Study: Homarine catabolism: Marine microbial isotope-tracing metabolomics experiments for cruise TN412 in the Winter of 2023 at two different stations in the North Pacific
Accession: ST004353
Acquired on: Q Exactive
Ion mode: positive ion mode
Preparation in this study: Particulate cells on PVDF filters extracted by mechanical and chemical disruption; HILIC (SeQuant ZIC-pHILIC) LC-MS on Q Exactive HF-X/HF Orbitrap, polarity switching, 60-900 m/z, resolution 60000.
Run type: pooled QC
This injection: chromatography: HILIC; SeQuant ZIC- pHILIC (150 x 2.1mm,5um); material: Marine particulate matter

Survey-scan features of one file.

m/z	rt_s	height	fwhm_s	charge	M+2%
225.021	789	4.0e5	214	-	-
74.097	793	8.0e5	671	-	-
123.041	794	1.9e7	219	1	15
239.022	794	5.7e5	214	-	-
183.029	794	5.5e5	214	-	-
83.061	797	7.3e5	88	-	-
82.538	799	3.7e5	63	-	-
84.012	800	3.6e5	31	-	-
82.014	807	2.1e6	219	-	-
62.061	809	5.8e5	18	-	-
62.061	817	5.2e5	13	1	-
199.042	825	3.2e5	168	-	-
124.041	826	2.4e6	219	-	-
143.049	826	4.9e5	218	-	-
97.992	827	5.3e5	99	-	-
82.538	833	3.3e5	20	-	-
62.061	836	4.0e5	10	-	-
114.092	842	3.3e5	22	-	-
100.025	846	1.5e6	219	-	-
82.538	846	3.9e5	14	-	-
61.040	846	3.3e5	9	-	-
276.196	847	5.6e5	675	1	-
62.061	847	5.0e5	31	-	-
73.077	847	5.0e5	5	-	-
98.072	847	3.5e5	78	-	-
84.012	852	3.9e5	83	-	-
158.015	852	3.5e5	213	-	-
82.538	859	3.2e5	9	-	-
164.067	860	6.7e6	218	1	-
83.061	860	6.6e5	32	-	-
139.018	860	4.8e5	112	-	-
114.092	864	3.5e5	13	-	-
92.037	870	3.9e5	46	-	-
62.061	872	5.0e5	33	-	-
114.092	888	3.8e5	20	-	-
97.992	893	5.0e5	11	-	-
92.037	893	3.3e5	9	-	-
114.092	895	3.4e5	6	-	-
82.538	896	3.4e5	14	-	-
61.040	897	3.3e5	23	-	-
92.037	900	3.2e5	13	1	-
82.538	903	4.3e5	7	-	-
265.004	904	4.6e5	56	-	-
350.932	905	1.5e6	21	-	-
276.965	906	2.3e6	25	-	-
94.046	906	1.8e6	514	-	-
317.991	906	6.6e5	21	-	-
114.092	906	3.9e5	61	-	-
133.028	907	1.1e7	15	1	5
248.022	907	5.7e6	14	-	-
465.926	907	3.3e6	16	1	31
593.004	907	1.9e6	11	1	20
230.995	907	1.9e6	14	-	-
478.010	907	1.8e6	12	1	17
707.998	907	1.3e6	11	1	26
695.914	907	1.1e6	15	1	49
822.992	907	6.8e5	10	1	-
368.943	907	5.6e5	21	1	26
250.018	907	5.3e5	13	-	-
810.908	907	5.0e5	14	1	49
363.016	908	2.0e6	12	-	-
580.920	908	1.2e6	16	1	42
352.928	908	3.7e5	20	-	-
244.024	908	3.4e6	29	1	17
391.959	908	1.6e6	16	1	30
118.087	908	4.2e5	5	-	-
294.975	910	5.3e5	24	-	-
278.962	910	5.1e5	24	-	-
202.997	914	5.3e6	30	1	15
268.015	914	6.0e5	309	-	-
277.965	914	3.4e5	25	-	-
252.965	914	3.2e5	20	1	18
250.988	917	9.0e6	370	-	-
61.040	918	3.2e5	11	-	-
82.538	919	5.3e5	48	-	-
221.008	920	1.5e6	30	-	-
118.087	921	4.6e5	315	-	-
338.342	928	6.1e5	460	1	3
104.071	929	3.4e5	7	1	-
367.094	931	3.9e5	58	-	-
84.012	932	4.0e5	23	-	-
84.012	949	3.7e5	10	-	-
83.061	953	3.7e5	18	-	-
92.037	954	3.5e5	49	1	-
104.071	954	3.5e5	31	-	-
84.012	956	4.1e5	19	-	-
82.538	959	4.6e5	18	-	-
61.040	959	4.0e5	40	-	-
83.061	969	3.6e5	8	1	-
183.029	971	3.7e5	489	-	-
84.012	984	4.2e5	44	-	-
181.031	998	1.3e6	490	-	-
182.031	998	3.5e5	485	-	-
140.004	1003	4.3e5	226	-	-
84.012	1020	3.6e5	12	-	-
165.067	1022	5.2e5	256	-	-
83.061	1022	3.8e5	58	1	-
114.092	1022	3.8e5	70	-	-
104.071	1032	3.7e5	82	-	-
84.012	1048	4.1e5	23	-	-
61.040	1055	5.0e5	127	-	-
84.012	1056	4.1e5	44	-	-
104.071	1057	3.5e5	28	-	-
114.092	1093	3.9e5	21	-	-
104.071	1093	3.4e5	47	-	-
84.012	1103	3.7e5	14	-	-
114.092	1105	3.8e5	17	-	-
84.012	1111	3.9e5	6	-	-
83.061	1114	4.2e5	33	-	-
84.012	1116	3.6e5	6	-	-
84.012	1128	3.6e5	7	-	-
84.012	1141	3.6e5	5	-	-
114.092	1143	4.1e5	58	-	-
257.933	1151	1.3e6	11	-	-
175.119	1160	3.7e5	24	-	-
84.012	1162	4.0e5	30	-	-
82.538	1174	5.0e5	218	-	-
84.012	1175	4.3e5	30	-	-
114.092	1184	4.0e5	26	-	-
158.015	1194	4.1e5	274	-	-
140.004	1203	4.0e5	59	-	-
114.092	1215	4.2e5	47	-	-
158.015	1225	4.2e5	33	-	-
84.012	1226	3.8e5	31	-	-
61.040	1233	5.7e5	237	-	-
140.004	1242	4.0e5	44	-	-
84.012	1245	3.8e5	6	-	-
114.092	1255	4.0e5	9	-	-
102.022	1258	3.3e5	57	-	-
84.012	1263	4.1e5	19	-	-
114.092	1266	3.9e5	27	-	-
102.022	1266	3.4e5	15	-	-
158.015	1270	4.2e5	28	-	-
118.087	1272	3.3e5	57	-	-
98.072	1278	3.5e5	18	-	-
84.012	1287	3.6e5	13	-	-
84.012	1300	3.9e5	16	1	-
114.092	1303	3.9e5	31	-	-
102.022	1310	3.2e5	40	-	-
139.018	1323	4.5e5	497	-	-
83.061	1323	3.8e5	28	1	-
102.022	1326	3.2e5	11	-	-
114.092	1327	4.4e5	44	-	-
82.538	1330	4.7e5	19	-	-
239.021	1332	4.5e5	462	-	-
61.040	1334	4.9e5	14	-	-
98.072	1336	3.6e5	50	-	-
74.061	1342	3.4e5	4	-	-
84.012	1356	3.5e5	19	-	-
75.056	1357	4.4e5	35	-	-
83.061	1357	4.3e5	26	1	-
98.072	1357	3.6e5	5	-	-
61.040	1363	5.7e5	42	-	-
118.065	1371	1.5e6	852	-	-
98.072	1377	3.7e5	30	-	-
97.077	1377	3.7e5	4	-	-
118.087	1378	3.6e5	87	-	-
118.035	1382	4.0e5	19	-	-
84.012	1391	5.9e5	80	-	-
118.035	1395	5.3e5	17	-	-
313.000	1396	3.6e5	281	-	-
95.050	1397	4.6e5	43	-	-
140.004	1398	5.6e5	82	-	-
225.021	1398	4.7e5	281	-	-
199.042	1402	3.3e5	471	-	-
141.051	1403	3.8e6	513	1	14
97.992	1403	7.2e5	512	-	-
166.046	1404	8.0e5	521	-	-
158.015	1404	7.6e5	73	-	-
118.035	1404	5.7e5	8	-	-
142.052	1404	4.8e5	83	-	-
95.050	1406	5.6e5	8	-	-
118.035	1411	5.7e5	6	1	-
143.030	1412	3.8e5	62	-	-
82.014	1414	3.4e6	97	1	-
83.015	1414	5.2e5	80	-	-
101.026	1415	5.6e5	79	-	-
100.025	1416	4.2e6	80	1	16
118.035	1420	6.0e5	5	-	-
74.061	1421	5.1e5	14	1	-
85.077	1421	3.8e5	6	-	-
118.035	1426	5.9e5	5	-	-
120.973	1428	4.2e5	8	-	-
95.050	1430	7.6e5	29	-	-
60.045	1436	5.5e5	32	-	-
122.007	1438	2.3e6	17	1	16
80.980	1438	3.2e5	8	-	-
74.097	1440	5.4e5	16	-	-
120.973	1441	2.8e6	15	1	17
80.980	1441	3.6e5	7	-	-
186.944	1442	6.0e6	15	1	14
268.893	1442	3.5e5	15	-	-
162.929	1442	3.4e5	14	-	-
82.538	1443	1.3e6	67	-	-
293.909	1443	5.5e5	17	-	-
424.851	1444	4.3e5	4	1	20
226.937	1445	3.7e6	15	1	15
530.815	1445	7.6e5	13	-	-
252.916	1445	6.9e5	13	-	-
294.906	1445	6.4e5	14	-	-
202.922	1445	4.9e5	11	-	-
292.908	1446	4.0e6	18	-	-
358.880	1447	2.7e6	19	1	-
332.901	1447	4.4e5	19	-	-
398.873	1448	1.4e6	20	1	13
82.538	1450	1.4e6	31	-	-
570.810	1451	8.7e5	14	-	-
382.866	1451	4.8e5	15	-	-
60.045	1452	8.9e5	40	-	-
528.888	1456	4.1e5	26	-	-
404.887	1457	3.7e5	32	-	-
74.061	1458	8.3e5	5	-	-
85.077	1458	6.5e5	7	-	-
403.886	1459	6.5e5	31	-	-
466.842	1460	8.6e5	19	-	-
447.850	1460	6.5e5	31	-	-
865.286	1460	3.7e5	22	-	-
866.757	1460	3.5e5	25	-	-
314.903	1461	1.7e6	33	-	-
686.331	1461	7.5e5	23	-	-
895.785	1461	4.9e5	20	-	-
382.878	1461	3.3e5	25	-	-
466.858	1463	1.1e6	16	-	-
475.874	1463	1.1e6	34	-	-
844.775	1463	9.9e5	25	-	-
770.314	1463	8.3e5	19	2	-
360.878	1463	7.9e5	40	-	-
550.869	1463	4.3e5	23	-	-
296.918	1464	1.3e7	37	-	-
446.846	1464	1.2e7	32	-	-
526.884	1464	9.4e6	33	1	-
694.848	1464	4.8e6	31	1	6
610.866	1464	4.6e6	32	-	-
738.812	1464	4.2e6	25	-	-
592.829	1464	3.9e6	29	1	-
663.848	1464	2.9e6	26	1	-
579.866	1464	2.4e6	29	-	-
747.830	1464	2.3e6	24	1	-
636.794	1464	2.3e6	27	-	-
749.803	1464	1.2e6	21	-	-
236.922	1464	1.1e6	36	-	-
413.874	1464	1.1e6	13	-	-
791.794	1464	9.9e5	24	-	-
873.803	1464	8.9e5	24	-	-
602.349	1464	8.8e5	24	-	-
633.350	1464	8.5e5	20	-	-
728.322	1464	8.0e5	23	2	-
823.295	1464	4.9e5	13	-	-
748.332	1464	4.9e5	23	2	-
560.358	1464	4.6e5	24	-	-
812.804	1464	3.9e5	25	-	-
706.841	1464	3.7e5	29	-	-
634.852	1464	3.6e5	29	-	-
874.305	1464	3.2e5	17	-	-
424.864	1465	8.6e6	33	-	-
129.957	1465	3.5e6	40	-	-
778.831	1465	3.2e6	30	1	6
592.803	1465	1.8e6	29	1	20
517.865	1465	1.7e6	31	-	-
506.874	1465	1.4e6	20	-	-
831.813	1465	1.4e6	26	-	-
760.794	1465	1.3e6	27	1	-
341.886	1465	1.0e6	33	-	-
561.829	1465	8.1e5	26	-	-
319.904	1465	6.2e5	33	-	-
742.755	1465	6.0e5	28	-	-
813.775	1465	5.3e5	14	-	-
644.841	1465	4.8e5	15	-	-
320.905	1465	4.2e5	34	-	-
832.314	1465	3.9e5	27	-	-
793.766	1465	3.6e5	17	-	-
824.765	1465	3.3e5	14	-	-
842.803	1466	2.8e6	26	-	-
780.802	1466	1.8e6	24	1	-
717.332	1466	9.2e5	21	2	-
804.759	1466	8.5e5	24	-	-
645.811	1466	6.4e5	24	-	-
802.782	1466	6.1e5	23	-	-
488.837	1466	4.7e5	16	-	-
625.796	1466	4.7e5	9	-	-
552.811	1467	5.4e6	29	1	4
236.072	1467	3.9e6	27	-	-
590.856	1467	3.9e6	26	1	-
559.856	1467	2.9e6	28	1	-
442.901	1467	1.4e6	37	-	-
393.864	1467	1.3e6	26	-	-
519.839	1467	1.1e6	17	-	-
541.819	1467	1.1e6	21	-	-
537.874	1467	1.1e6	32	-	-
675.341	1467	9.6e5	21	2	-
718.802	1467	7.6e5	24	-	-
812.305	1467	7.0e5	23	-	-
549.367	1467	6.3e5	18	-	-
826.739	1467	6.1e5	24	-	-
613.339	1467	5.5e5	9	-	-
518.367	1467	3.6e5	28	-	-
234.918	1468	7.5e7	37	1	-
274.910	1468	5.8e7	36	1	2
168.946	1468	3.8e7	39	1	1
340.882	1468	2.8e7	33	-	-
380.875	1468	1.6e7	32	1	-
318.900	1468	1.6e7	35	-	-
632.848	1468	1.2e7	29	1	-
402.882	1468	1.2e7	33	-	-
548.865	1468	1.1e7	32	-	-
716.830	1468	9.1e6	29	1	-
486.865	1468	8.7e6	33	1	-
464.883	1468	8.7e6	33	1	-
570.847	1468	7.6e6	30	-	-
800.812	1468	7.1e6	28	-	-
654.830	1468	6.4e6	29	-	-
486.839	1468	5.5e6	31	-	-
674.839	1468	4.8e6	28	1	-
252.928	1468	4.6e6	36	1	-
508.847	1468	4.5e6	31	1	-
212.936	1468	4.3e6	39	-	-
601.847	1468	4.0e6	27	1	-
685.830	1468	3.7e6	24	1	-
676.812	1468	3.5e6	29	-	-
769.812	1468	3.4e6	24	-	-
727.821	1468	3.3e6	25	-	-
822.794	1468	3.1e6	27	1	-
621.857	1468	2.9e6	30	1	-
811.803	1468	2.9e6	23	-	-
358.919	1468	2.9e6	37	1	-
853.794	1468	2.5e6	24	1	-
612.839	1468	2.4e6	24	-	-
696.821	1468	2.3e6	21	1	-
528.856	1468	2.2e6	28	-	-
539.847	1468	1.6e6	28	-	-
581.838	1468	1.6e6	26	-	-
623.829	1468	1.6e6	25	1	-
497.856	1468	1.5e6	27	-	-
435.856	1468	1.4e6	27	-	-
720.776	1468	1.3e6	24	-	-
707.812	1468	1.3e6	24	-	-
634.820	1468	1.2e6	15	-	-
864.784	1468	1.1e6	23	-	-
455.865	1468	9.9e5	30	-	-
833.784	1468	9.5e5	22	-	-
550.837	1468	9.3e5	27	-	-
801.314	1468	9.1e5	16	-	-
622.359	1468	7.4e5	15	2	-
644.341	1468	7.0e5	16	-	-
729.793	1468	6.5e5	21	-	-
656.802	1468	6.0e5	24	-	-
580.367	1468	5.8e5	15	-	-
425.868	1468	5.2e5	31	-	-
697.322	1468	5.2e5	19	2	-
875.775	1468	4.8e5	14	-	-
781.304	1468	4.7e5	11	2	-
698.766	1468	4.1e5	26	-	-
655.331	1468	4.1e5	27	-	-
739.313	1468	3.8e5	22	2	-
708.313	1468	3.7e5	15	-	-
448.851	1468	3.2e5	21	-	-
128.954	1468	2.9e8	39	-	-
380.900	1468	8.0e6	35	1	-
208.939	1468	3.9e6	36	-	-
758.821	1468	3.8e6	25	1	-
643.839	1468	3.6e6	28	-	-
530.831	1468	2.9e6	27	-	-
614.812	1468	2.8e6	29	-	-
884.795	1468	2.4e6	30	1	-
658.775	1468	2.0e6	24	-	-
64.017	1468	1.7e6	24	-	-
862.813	1468	1.6e6	26	-	-
665.821	1468	1.5e6	24	1	-
354.895	1468	9.4e5	33	-	-
499.828	1468	8.4e5	22	-	-
764.740	1468	7.4e5	22	-	-
413.860	1468	7.1e5	27	-	-
342.886	1468	5.9e5	35	-	-
605.793	1468	5.9e5	15	-	-
611.869	1468	5.8e5	10	-	-
740.783	1468	5.8e5	11	-	-
398.885	1468	5.4e5	25	-	-
771.784	1468	5.1e5	20	-	-
583.810	1468	4.6e5	19	-	-
790.323	1468	4.1e5	24	2	-
751.775	1468	3.8e5	17	-	-
128.574	1468	3.3e5	11	-	-
705.839	1469	2.5e6	25	-	-
358.893	1469	2.2e6	33	-	-
698.795	1469	2.1e6	28	-	-
789.821	1469	1.7e6	24	1	-
591.358	1469	7.5e5	26	2	-
687.802	1469	6.1e5	22	-	-
843.805	1469	5.9e5	22	-	-
277.098	1469	4.0e5	11	-	-
792.296	1469	3.8e5	7	-	-
782.775	1470	1.4e6	22	1	-
444.874	1470	8.2e5	28	-	-
664.349	1470	5.8e5	25	-	-
237.075	1470	5.1e5	26	-	-
709.783	1470	3.9e5	26	-	-
718.835	1470	3.6e5	27	-	-
759.323	1471	8.8e5	18	2	-
549.869	1471	8.3e5	29	-	-
655.833	1471	6.2e5	30	-	-
